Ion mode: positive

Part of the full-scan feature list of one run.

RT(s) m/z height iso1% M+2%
157 316.212 1.7e5 13 -
162 777.885 1.7e5 48 -
162 758.972 1.1e5 5 -
176 388.197 1.1e5 18 2
181 214.919 1.0e6 4 -
181 84.960 8.4e5 - -
181 232.930 1.1e5 - -
190 182.191 4.9e5 10 1
198 406.654 1.6e5 33 -
203 489.314 1.2e5 47 -
205 511.330 1.5e5 43 -
207 533.342 1.7e5 47 -
208 555.357 1.8e5 48 -
210 577.368 1.9e5 51 -
211 214.919 9.4e5 4 -
211 84.960 7.9e5 - -
212 599.379 1.7e5 52 -
213 171.150 1.3e5 8 -
213 218.212 1.3e5 11 -
213 621.394 1.4e5 51 -
214 643.406 1.2e5 58 -
224 552.353 1.1e5 78 -
225 567.030 1.2e5 86 -
226 581.705 1.1e5 84 -
227 596.381 1.0e5 93 -
228 611.057 1.1e5 85 -
235 573.118 1.2e5 - -
235 574.353 1.1e5 - -
236 584.123 1.2e5 - -
236 585.361 1.1e5 - -
236 595.130 1.4e5 - -
236 596.367 1.3e5 - -
236 594.879 1.1e5 82 -
237 607.375 1.3e5 - -
237 605.888 1.2e5 81 -
237 607.126 1.1e5 77 -
237 606.141 1.5e5 - -
238 617.142 1.7e5 - -
238 618.383 1.5e5 - -
238 616.892 1.3e5 89 -
238 618.129 1.2e5 78 -
238 629.392 1.4e5 - -
238 628.150 2.0e5 - -
238 629.387 1.6e5 - -
238 627.900 1.3e5 92 -
238 629.135 1.2e5 90 -
239 639.157 2.0e5 - -
239 640.146 1.3e5 84 -
239 640.394 1.7e5 - -
239 638.905 1.4e5 96 -
239 650.161 2.2e5 - -
239 651.403 2.0e5 - -
239 649.911 1.7e5 87 -
239 651.153 1.4e5 94 -
240 661.173 2.7e5 - -
240 662.407 2.1e5 - -
240 660.922 1.8e5 - -
240 533.535 1.6e5 - -
240 662.659 1.5e5 - -
240 533.337 1.2e5 - -
240 663.650 1.1e5 - -
240 672.174 2.6e5 - -
240 673.416 2.5e5 - -
240 671.924 1.7e5 119 -
240 673.162 1.7e5 92 -
240 542.137 1.6e5 - -
240 541.349 1.4e5 - -
240 542.543 1.3e5 - -
240 543.332 1.2e5 - -
241 683.184 2.6e5 - -
241 551.143 2.3e5 - -
241 684.420 2.1e5 - -
241 542.338 1.9e5 - -
241 682.932 1.7e5 106 -
241 684.169 1.6e5 103 -
241 551.345 1.6e5 - -
241 674.658 1.2e5 - -
241 551.937 1.1e5 - -
241 214.920 9.1e5 - -
241 550.153 1.7e5 - -
241 550.943 1.7e5 - -
241 550.354 1.3e5 - -
241 549.952 1.2e5 - -
241 685.665 1.1e5 - -
241 560.348 1.1e5 - -
242 559.948 3.4e5 - -
242 694.191 3.3e5 - -
242 558.961 2.8e5 - -
242 695.427 2.8e5 36 -
242 559.746 2.6e5 - -
242 567.966 2.4e5 - -
242 560.152 2.3e5 - -
242 560.946 2.2e5 - -
242 693.935 2.1e5 113 -
242 559.163 2.0e5 - -
242 558.758 1.9e5 - -
242 695.174 1.9e5 101 -
242 560.742 1.5e5 - -
242 569.156 1.4e5 - -
242 696.674 1.3e5 - -
